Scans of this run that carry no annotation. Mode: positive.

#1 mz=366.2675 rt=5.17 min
106.0731 [533]
110.0735 [598]
121.0940 [561]
140.1355 [561]
145.0945 [645]
170.0844 [626]
210.0727 [598]
259.0786 [580]
293.1923 [570]
318.2119 [729]
329.9386 [598]
347.3166 [598]
348.2491 [1000]
366.2727 [663]

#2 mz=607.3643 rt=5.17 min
167.1169 [253]
211.1430 [253]
227.0562 [257]
245.1415 [273]
278.1249 [245]
385.1877 [285]
401.1721 [289]
462.2704 [304]
523.1699 [281]
591.3505 [253]
604.3328 [265]
605.3098 [435]
605.3623 [340]
607.3630 [1000]

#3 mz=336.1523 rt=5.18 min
101.0586 [403]
122.1047 [322]
124.1133 [625]
136.0513 [839]
138.0477 [493]
138.0679 [441]
139.0506 [308]
162.0679 [299]
179.0986 [313]
217.0976 [360]
256.1309 [327]
313.1512 [322]
319.1919 [384]
336.1492 [1000]

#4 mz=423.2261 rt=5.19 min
131.0948 [857]
145.0636 [976]
151.1085 [774]
270.1146 [786]
323.0498 [797]
339.1377 [857]
342.3742 [1000]
361.9271 [822]
373.1695 [786]
380.2557 [797]
397.1915 [762]
401.1624 [774]
402.7175 [845]
421.2521 [786]

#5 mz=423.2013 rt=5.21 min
100.1158 [363]
163.1133 [369]
206.0792 [408]
214.1266 [464]
251.1642 [352]
257.2144 [346]
281.1377 [363]
293.1696 [346]
332.2021 [380]
337.1719 [358]
339.6916 [374]
343.6711 [352]
421.2574 [693]
423.1961 [1000]

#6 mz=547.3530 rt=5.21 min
125.0943 [364]
171.1025 [275]
189.1119 [457]
217.1410 [281]
227.1317 [278]
245.1395 [655]
359.2408 [601]
369.2200 [367]
387.2367 [1000]
511.2991 [256]
511.3362 [326]
512.3213 [297]
529.3300 [556]
547.3586 [553]

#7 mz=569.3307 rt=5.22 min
148.0795 [88]
162.0799 [85]
176.1239 [93]
227.1240 [84]
268.1618 [96]
288.0661 [84]
290.1786 [84]
319.1075 [111]
360.1037 [103]
381.2111 [85]
409.2194 [294]
443.2809 [97]
567.3298 [200]
569.3306 [1000]

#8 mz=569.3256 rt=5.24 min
139.1164 [315]
227.1328 [424]
243.1169 [319]
259.1559 [294]
279.1408 [319]
333.1825 [286]
351.2182 [315]
363.1499 [370]
400.2393 [307]
566.3295 [286]
567.2656 [361]
567.3450 [412]
567.3914 [298]
569.3250 [1000]

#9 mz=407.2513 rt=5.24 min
122.0389 [411]
163.1214 [333]
221.1142 [333]
261.0796 [328]
289.1225 [318]
320.1802 [339]
327.1935 [318]
356.7197 [323]
367.1689 [349]
389.2417 [464]
390.2467 [406]
404.7468 [411]
405.2339 [333]
407.2502 [1000]

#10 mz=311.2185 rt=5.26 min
123.1172 [530]
169.0802 [565]
173.0529 [635]
212.1931 [513]
220.0983 [635]
225.0987 [617]
249.1168 [557]
258.1359 [522]
271.0857 [574]
277.2191 [1000]
295.2726 [496]
298.9939 [539]
309.1630 [557]
311.2152 [504]

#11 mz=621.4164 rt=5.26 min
113.0934 [342]
147.0961 [375]
154.0896 [413]
183.1059 [342]
209.0823 [353]
245.1667 [364]
249.1544 [489]
305.1611 [435]
363.2064 [348]
584.3365 [359]
601.3104 [353]
619.3377 [516]
619.4293 [620]
621.4084 [1000]

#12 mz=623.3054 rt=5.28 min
177.1145 [103]
196.1314 [108]
209.0769 [273]
281.1408 [103]
338.2347 [108]
344.6628 [105]
390.1676 [114]
437.2091 [126]
528.4364 [115]
608.8145 [111]
620.8661 [124]
621.3585 [220]
621.4077 [347]
623.3077 [1000]

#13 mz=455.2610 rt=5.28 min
93.0699 [199]
99.0459 [174]
103.0751 [208]
108.0934 [174]
113.0576 [185]
147.1181 [279]
171.1028 [311]
219.1707 [174]
349.1354 [208]
385.2046 [202]
389.1748 [245]
435.3323 [225]
437.2741 [185]
455.2649 [1000]

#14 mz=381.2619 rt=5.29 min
143.0668 [286]
171.1105 [327]
209.1093 [282]
222.1117 [354]
248.1487 [295]
255.1302 [295]
277.1380 [268]
289.1736 [277]
315.1848 [268]
329.1674 [282]
332.1640 [318]
366.2443 [291]
379.1996 [286]
381.2654 [1000]

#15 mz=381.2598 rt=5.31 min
97.0995 [315]
97.8748 [364]
107.0851 [326]
195.1414 [353]
201.1265 [364]
211.1320 [353]
237.1166 [364]
258.1203 [358]
274.0991 [422]
282.1682 [332]
294.1299 [315]
361.2094 [401]
379.2311 [551]
381.2556 [1000]

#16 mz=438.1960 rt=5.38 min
87.0415 [905]
116.1044 [905]
135.1242 [986]
141.0950 [946]
160.0963 [865]
177.1035 [865]
259.1812 [797]
267.1170 [878]
357.2559 [1000]
375.1765 [919]
420.3430 [865]
421.2687 [865]
425.2234 [797]
435.9605 [946]

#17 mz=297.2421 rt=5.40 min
95.0786 [290]
103.0525 [268]
109.1020 [298]
127.1126 [294]
133.1028 [342]
136.1148 [360]
149.1014 [290]
163.1134 [263]
176.0968 [276]
184.1211 [338]
257.2470 [268]
261.2186 [447]
279.2297 [833]
297.2387 [1000]

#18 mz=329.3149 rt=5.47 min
95.0109 [343]
97.0994 [349]
103.0486 [367]
121.0701 [402]
139.1139 [385]
146.1069 [331]
157.1297 [343]
179.1358 [373]
203.1789 [373]
268.2610 [964]
269.2688 [899]
303.1572 [385]
311.1934 [367]
329.3109 [1000]

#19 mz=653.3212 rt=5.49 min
161.0990 [663]
195.9626 [742]
215.0579 [521]
291.2760 [393]
309.1502 [423]
341.1296 [638]
359.1465 [938]
364.1306 [1000]
370.2451 [423]
433.2711 [442]
532.7075 [399]
650.7574 [417]
651.3524 [509]
651.4000 [405]

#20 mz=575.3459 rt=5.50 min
120.9564 [271]
133.0854 [463]
135.1276 [318]
145.0986 [471]
165.0847 [282]
171.1085 [271]
186.0822 [274]
227.1232 [451]
275.1396 [294]
289.1452 [718]
311.1256 [1000]
312.1264 [349]
385.2228 [443]
573.3156 [278]

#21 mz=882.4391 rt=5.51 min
187.1060 [471]
205.0812 [521]
225.1644 [480]
235.0943 [480]
283.2576 [512]
302.1856 [553]
311.1148 [488]
386.1097 [553]
499.3589 [496]
600.2846 [618]
616.3516 [561]
719.3906 [593]
865.4070 [1000]
871.4599 [512]

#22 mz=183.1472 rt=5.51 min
95.0517 [512]
97.9711 [714]
107.0891 [548]
113.9661 [786]
117.9798 [631]
123.0754 [476]
123.0997 [250]
125.0571 [440]
141.9536 [738]
156.1458 [1000]
159.9696 [774]
165.1256 [440]

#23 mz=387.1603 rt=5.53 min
136.9261 [901]
154.9290 [430]
172.9403 [722]
179.1069 [408]
228.2357 [345]
259.1276 [336]
323.1118 [404]
341.1302 [1000]
342.1477 [345]
359.1334 [538]
360.1421 [426]
364.1453 [408]
366.1797 [426]
377.1465 [345]

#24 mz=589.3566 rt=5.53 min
125.0986 [733]
133.0896 [575]
227.1273 [1000]
228.1296 [558]
269.1750 [617]
337.1045 [858]
373.2221 [733]
385.2437 [592]
496.7068 [583]
545.3711 [700]
553.3292 [783]
557.3334 [600]
571.3768 [692]
587.4161 [733]

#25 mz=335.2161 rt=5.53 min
113.0598 [763]
151.0184 [658]
160.0892 [842]
193.1529 [961]
197.1294 [750]
225.1917 [737]
253.1971 [789]
275.2029 [934]
286.0149 [671]
307.1514 [803]
318.1777 [619]
319.2921 [697]
325.1369 [1000]
325.2014 [763]

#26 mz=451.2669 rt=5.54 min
137.1284 [479]
175.1465 [590]
211.1033 [649]
239.9506 [513]
241.1828 [479]
263.1676 [701]
264.1612 [778]
303.0818 [479]
348.0741 [590]
445.6990 [479]
449.1343 [547]
449.3166 [1000]
449.3829 [615]
451.2681 [684]

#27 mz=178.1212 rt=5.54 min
109.1002 [610]
151.1431 [512]
161.0515 [618]
178.1201 [1000]

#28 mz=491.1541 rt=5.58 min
105.0334 [232]
149.0562 [292]
160.9931 [390]
178.9971 [224]
184.0836 [169]
229.1942 [171]
267.0595 [166]
273.0662 [290]
287.1954 [189]
334.0946 [1000]
335.0978 [385]
389.0759 [204]
475.0979 [184]
489.2862 [287]

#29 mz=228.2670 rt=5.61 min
79.0550 [68]
97.0602 [90]
105.0356 [75]
107.0838 [72]
112.0914 [78]
123.0842 [62]
126.1375 [96]
135.1231 [100]
147.1106 [89]
175.0882 [64]
176.2158 [65]
179.1783 [81]
183.0763 [71]
228.2674 [1000]

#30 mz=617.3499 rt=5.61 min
142.9405 [369]
171.1024 [404]
223.1197 [379]
257.1882 [374]
282.2767 [1000]
285.1676 [369]
300.2925 [778]
337.1057 [424]
411.2374 [394]
443.2900 [379]
457.0628 [389]
599.3436 [515]
614.3464 [525]
615.3964 [444]

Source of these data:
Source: Homo sapiens
Acquired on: maXis
Preparation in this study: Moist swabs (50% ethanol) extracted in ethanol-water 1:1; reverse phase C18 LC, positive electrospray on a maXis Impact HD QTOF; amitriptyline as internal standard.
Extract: ethanol-water (1:1)
Clinical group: healthy
Material: skin swab, middle finger
Method: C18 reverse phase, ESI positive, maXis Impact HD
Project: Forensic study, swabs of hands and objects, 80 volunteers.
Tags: Forensic, Objects, Human habitat, Hands, Skin, Swab
